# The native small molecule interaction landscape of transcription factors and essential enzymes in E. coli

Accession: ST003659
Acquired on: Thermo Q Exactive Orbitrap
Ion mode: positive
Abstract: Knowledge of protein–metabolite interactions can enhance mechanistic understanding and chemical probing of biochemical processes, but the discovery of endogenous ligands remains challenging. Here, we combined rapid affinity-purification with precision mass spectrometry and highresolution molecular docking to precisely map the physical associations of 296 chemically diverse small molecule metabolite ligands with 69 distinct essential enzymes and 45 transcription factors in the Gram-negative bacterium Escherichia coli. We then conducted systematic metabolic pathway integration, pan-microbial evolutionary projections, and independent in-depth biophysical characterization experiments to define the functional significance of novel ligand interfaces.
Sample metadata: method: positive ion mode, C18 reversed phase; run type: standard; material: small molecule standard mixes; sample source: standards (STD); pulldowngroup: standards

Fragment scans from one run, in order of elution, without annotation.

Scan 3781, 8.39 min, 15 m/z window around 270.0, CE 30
vs (over 60%) | 57.0707 71.0862 218.8684
s (25 to 60%) | 51.9408 67.0550 69.0705 70.0658 81.0704 83.0862 88.0762 95.0860 106.0866 109.1016 219.8736 220.8844 236.8783
m (5 to 25%) | 55.0550 67.9357 71.0498 85.1018 93.0702 97.1015 102.0918 121.1013 123.1171 256.2632 265.1783 267.1202

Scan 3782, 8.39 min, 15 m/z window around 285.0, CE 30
vs (over 60%) | 57.0707 95.0860 218.8686 220.8841 282.2784 284.2945
s (25 to 60%) | 51.9408 55.0551 67.0549 67.9354 69.0706 71.0862 81.0704 83.0861 88.0761 97.1016 102.9485 109.1016 149.0234 208.8835 219.8725 226.8948 236.8781 242.2482 281.2955 283.2589
m (5 to 25%) | 107.0859 282.2235

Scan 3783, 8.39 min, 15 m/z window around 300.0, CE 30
vs (over 60%) | 57.0707 90.9772 218.8684
s (25 to 60%) | 51.9407 67.0549 69.0707 71.0862 80.9484 81.0704 83.0859 88.0762 93.0372 93.0701 95.0859 109.1015 149.0230 220.8848 226.8932 236.8781 282.2780 293.1738 299.0607
m (5 to 25%) | 55.0548 121.1010 123.0803 254.8883 279.2317 295.1512

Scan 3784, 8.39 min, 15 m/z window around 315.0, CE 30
vs (over 60%) | 77.0423 91.0579 93.0371
s (25 to 60%) | 75.0267 79.0215
m (5 to 25%) | 55.0550 57.0706 59.0319 61.0112 67.0549 69.0705 71.0862 73.0474 81.0704 83.0861 85.1017 95.0163 95.0859 97.1016 105.0733 111.1171 119.0888 133.1042 209.1171 237.1118 309.2031 313.2735
w (up to 5%) | 77.0059

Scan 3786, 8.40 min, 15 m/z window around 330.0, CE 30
vs (over 60%) | 93.0371 327.0778
s (25 to 60%) | 75.0267 325.2921
m (5 to 25%) | 57.0707 67.0549 69.0706 71.0863 77.0424 79.0214 80.9483 81.0702 83.0860 91.0581 95.0494 95.0860 98.9846 105.0731 152.0623 153.0700 218.8685 233.0363 251.0462 326.2949 328.0816 328.3393 329.3263 330.3345

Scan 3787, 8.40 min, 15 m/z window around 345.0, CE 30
vs (over 60%) | 329.3231
s (25 to 60%) | 75.0267 77.0423 91.0578 93.0371 330.3256
m (5 to 25%) | 57.0707 59.0320 61.0112 73.0475 79.0216 83.0860 97.1015 105.0733 119.0888 145.1042 331.3242 343.3389
w (up to 5%) | 69.0706 71.0862 85.1017 111.1170 133.1042 147.1197 344.3414

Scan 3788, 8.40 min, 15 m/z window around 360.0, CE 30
vs (over 60%) | 353.2661
s (25 to 60%) | 57.0707 93.0370 341.3050 354.2691
m (5 to 25%) | 55.0550 64.9781 67.0550 69.0705 71.0862 80.9485 81.0704 83.0860 85.1018 90.9770 93.0703 95.0859 97.1014 107.0525 109.1015 111.1169 226.9514 266.9822 267.2679 323.2760 345.3180 355.2769 358.3679

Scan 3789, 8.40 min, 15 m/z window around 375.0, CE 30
vs (over 60%) | 91.0579 93.0371
s (25 to 60%) | 57.0706 69.0705 75.0266 77.0424 80.9483 81.0704 329.3235 343.3391 357.3541
m (5 to 25%) | 59.0319 61.0111 64.9781 71.0863 73.0476 79.0214 83.0860 85.1016 89.0602 90.9771 95.0858 97.1014 105.0731 109.1012 147.0645 195.1223 358.3564

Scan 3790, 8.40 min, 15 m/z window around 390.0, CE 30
vs (over 60%) | 149.0233
m (5 to 25%) | 55.0550 57.0707 64.9781 69.0705 71.0862 80.9484 81.0705 82.9454 83.0860 89.0601 93.0369 95.0861 97.1016 109.1014 112.1123 123.1170 133.0859 150.0265 167.0334 195.1229 197.2010 198.1850 327.0776 377.3531 383.1409 385.2918 389.3269

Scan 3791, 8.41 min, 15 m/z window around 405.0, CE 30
vs (over 60%) | 80.9484 107.0528 399.3516
s (25 to 60%) | 55.0550 57.0707 64.9781 69.0706 71.0862 81.0704 82.9454 83.0860 89.0602 93.0369 95.0858 109.1013 195.1226 399.3058 400.3508
m (5 to 25%) | 51.9407 85.1017 97.1014 101.0596 107.0859 111.0444 123.1170 137.1322 147.0654 401.3481

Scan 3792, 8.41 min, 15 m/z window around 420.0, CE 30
vs (over 60%) | 71.0862 85.1017 119.0856 149.0232
s (25 to 60%) | 57.0706 80.9483 107.0525 237.0781 413.2665
m (5 to 25%) | 64.9781 69.0705 75.0264 81.0704 82.9455 83.0860 89.0601 90.9771 93.0369 95.0860 109.1013 120.0889 127.1485 238.0795 239.1484 253.0427 365.1681 414.2695 417.3455

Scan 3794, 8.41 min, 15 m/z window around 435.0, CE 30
vs (over 60%) | 89.0600 90.9771
s (25 to 60%) | 57.0707 64.9782 69.0705 80.9484 109.1013 133.0860 158.9641 237.0788 239.1486 327.0781 429.3180
m (5 to 25%) | 55.0551 71.0862 74.0971 81.0704 82.9454 83.0860 85.1015 93.0371 95.0859 98.9844 107.0523 226.9504 383.1414 428.3819 430.3239

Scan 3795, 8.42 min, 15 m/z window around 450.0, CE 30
vs (over 60%) | 89.0603 149.0231 271.0599
s (25 to 60%) | 57.0706 59.0611 64.9780 71.0862 80.9484 85.1017 90.9771 91.0580 95.0858 109.1013 133.0857 239.1489 272.0641 428.1324 443.3330 444.3387
m (5 to 25%) | 69.0706 74.0969 81.0703 82.9455 83.0860 93.0369 167.0341 445.1593 447.0940

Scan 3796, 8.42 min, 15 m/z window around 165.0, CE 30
vs (over 60%) | 163.1115
s (25 to 60%) | 104.9635 109.0650 123.0805 132.9586 163.0388
m (5 to 25%) | 51.9398 72.0440 72.9367 81.0694 89.0704 90.9481 93.0693 95.0495 95.0859 107.0858 114.9483 116.9663 119.9510 122.9739 134.0725 137.0594 150.9688 153.0910 157.0176 158.0167 158.1539 159.0129

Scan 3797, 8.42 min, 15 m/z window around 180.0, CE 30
vs (over 60%) | 159.0130
s (25 to 60%) | 116.9663 130.9818 132.9588
m (5 to 25%) | 51.9408 73.0291 81.0704 88.0220 93.0703 95.0860 102.9484 105.0337 107.0857 109.0651 119.9510 121.1012 123.0805 132.1021 144.9973 149.0232 160.0131 161.0093 163.9770 173.0786 177.9563 178.1073 179.0337 180.1012

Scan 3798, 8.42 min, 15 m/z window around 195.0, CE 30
vs (over 60%) | 74.0970 187.0087
s (25 to 60%) | 57.0706 69.0705 81.0703 89.0601 95.0859 107.0857 109.1012 111.1170 139.1118 156.9982 195.1742
m (5 to 25%) | 55.0550 80.9484 83.0860 93.0370 93.0703 95.0496 100.0758 119.0856 121.1012 123.0805 132.1018 137.0960 172.9933 191.0856 194.1164

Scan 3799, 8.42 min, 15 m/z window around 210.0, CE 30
vs (over 60%) | 201.0243 202.9636
s (25 to 60%) | 80.9484 141.0004 149.0232 160.9167 171.0138 186.9687
m (5 to 25%) | 57.0706 67.0549 69.0706 81.0704 93.0703 95.0494 95.0859 107.0858 109.0648 109.1014 123.0804 158.0271 177.9560 187.0084 188.9481 191.1424 191.9720 207.1370 209.1166 209.1531

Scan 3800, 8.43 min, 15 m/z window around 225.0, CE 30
vs (over 60%) | 90.9771
s (25 to 60%) | 185.0296 215.0397
m (5 to 25%) | 53.0394 57.0706 67.0549 69.0705 79.0547 81.0704 83.0860 93.0702 95.0495 95.0860 107.0858 109.1014 119.0854 121.0647 121.1010 123.0804 141.0004 165.0543 171.0134 187.0092 201.0245 219.0464 219.1737 224.1279 225.0419

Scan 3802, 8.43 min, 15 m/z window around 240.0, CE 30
vs (over 60%) | 237.0790
s (25 to 60%) | 57.0706 58.0659
m (5 to 25%) | 55.0550 67.0550 69.0705 71.0862 73.0474 81.0704 83.0861 89.0601 91.0582 93.0370 95.0859 107.0519 107.0860 109.1013 121.1013 123.1169 201.0242 218.8689 223.0634 226.8936 231.0348 235.1689 237.1472 238.0795 239.0707

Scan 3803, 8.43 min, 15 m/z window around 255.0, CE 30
vs (over 60%) | 249.1844
s (25 to 60%) | 57.0707 69.0706 80.9482 81.0704 83.0860 90.9771 95.0859 109.1014 218.8684 251.0465 251.1257
m (5 to 25%) | 51.9407 55.0550 67.0549 71.0862 88.0762 93.0702 95.0497 97.1015 98.9846 107.0858 209.1171 215.0398 233.1526 245.0509 250.1885 253.1410

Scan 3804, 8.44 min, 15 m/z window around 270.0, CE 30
vs (over 60%) | 57.0706 71.0862 88.0762 95.0859 218.8684
s (25 to 60%) | 51.9407 55.0550 67.0549 69.0706 70.0658 81.0704 83.0860 85.1017 97.1015 106.0866 109.1014 219.8732 220.8839 236.8786
m (5 to 25%) | 67.9356 80.9484 90.9773 93.0702 107.0858 121.1013 208.8830 256.2638 265.1790

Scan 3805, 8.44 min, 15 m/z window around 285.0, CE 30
vs (over 60%) | 57.0707 218.8686 220.8840 282.2784 284.2944
s (25 to 60%) | 51.9407 55.0551 67.0549 69.0706 71.0861 81.0704 83.0860 95.0859 97.1016 102.9485 109.1015 149.0233 208.8839 283.2592
m (5 to 25%) | 67.9355 72.9378 80.9485 85.1016 88.0761 221.8848 236.8781 242.2476 281.2953

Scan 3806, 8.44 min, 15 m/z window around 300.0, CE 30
vs (over 60%) | 57.0706 90.9771 218.8682
s (25 to 60%) | 51.9407 55.0550 67.0549 69.0705 71.0862 80.9483 81.0704 83.0860 95.0859 97.1014 109.1013 121.1013 149.0231 220.8850 226.8938 236.8785 282.2793 295.1157 299.0620
m (5 to 25%) | 80.0499 88.0762 208.8830 219.8704 268.9044 293.1734

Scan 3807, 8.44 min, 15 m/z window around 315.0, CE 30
vs (over 60%) | 77.0423 91.0578 93.0370
s (25 to 60%) | 79.0215
m (5 to 25%) | 55.0549 57.0706 59.0319 61.0111 67.0549 69.0705 71.0862 73.0474 75.0267 81.0704 83.0860 85.1017 95.0163 95.0859 97.1015 105.0733 111.1171 119.0890 133.1044 209.1171 237.1120 313.2731
w (up to 5%) | 109.1013 309.2037

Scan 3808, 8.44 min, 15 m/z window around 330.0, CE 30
vs (over 60%) | 93.0370
s (25 to 60%) | 75.0266 325.2922 327.0772
m (5 to 25%) | 57.0706 67.0550 69.0706 71.0863 77.0423 80.9483 81.0704 83.0861 91.0576 95.0496 95.0859 97.1017 98.9844 109.1013 153.0698 218.8688 233.0358 326.2938 328.0821 328.3394 330.3360
w (up to 5%) | 61.0111 123.1168 152.0627

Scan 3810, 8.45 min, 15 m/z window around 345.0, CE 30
vs (over 60%) | 77.0423 91.0578 93.0370 329.3230
s (25 to 60%) | 59.0319 61.0111 75.0267 330.3261
m (5 to 25%) | 57.0706 69.0706 71.0862 73.0474 79.0215 83.0861 85.1016 97.1015 105.0733 111.1170 119.0887 145.1042 331.3273 343.3395
w (up to 5%) | 67.0549 95.0162 133.1044 147.1200 161.1357 341.3060

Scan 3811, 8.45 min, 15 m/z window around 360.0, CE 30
vs (over 60%) | 353.2657
s (25 to 60%) | 57.0706 93.0370 354.2689
m (5 to 25%) | 55.0550 64.9780 67.0549 69.0704 71.0862 75.0265 80.9484 81.0703 82.9452 83.0859 85.1016 90.9770 95.0859 97.1017 107.0523 109.1014 123.1166 266.9820 267.2674 323.2755 341.3049 342.3072 355.2756 358.3678

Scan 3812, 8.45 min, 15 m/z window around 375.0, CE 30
vs (over 60%) | 91.0579 93.0370
s (25 to 60%) | 75.0267 77.0423 329.3235 343.3380 357.3545
m (5 to 25%) | 57.0706 61.0112 67.0549 69.0706 71.0862 73.0474 79.0216 80.9484 81.0704 83.0860 85.1015 89.0600 90.9771 95.0861 97.1015 105.0735 109.1012 119.0891 195.1222 330.3247 344.3413

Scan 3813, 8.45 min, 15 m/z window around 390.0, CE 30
vs (over 60%) | 149.0232
m (5 to 25%) | 55.0550 57.0707 64.9781 67.0550 69.0706 71.0862 80.9483 81.0704 83.0859 89.0602 90.9770 93.0369 95.0858 97.1016 109.1014 112.1122 121.1011 123.1171 150.0264 167.0340 181.0709 195.1225 197.2014 198.1851 327.0790 377.3569 389.3271

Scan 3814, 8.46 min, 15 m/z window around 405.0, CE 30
vs (over 60%) | 80.9485 107.0527 399.3505
s (25 to 60%) | 57.0706 64.9781 67.0548 69.0705 71.0862 81.0704 82.9455 89.0602 93.0368 95.0859 109.1017 399.3063 400.3500
m (5 to 25%) | 55.0550 83.0862 90.9771 91.7613 97.0651 97.1014 107.0860 121.1015 123.1170 147.0654 167.0556 195.1229
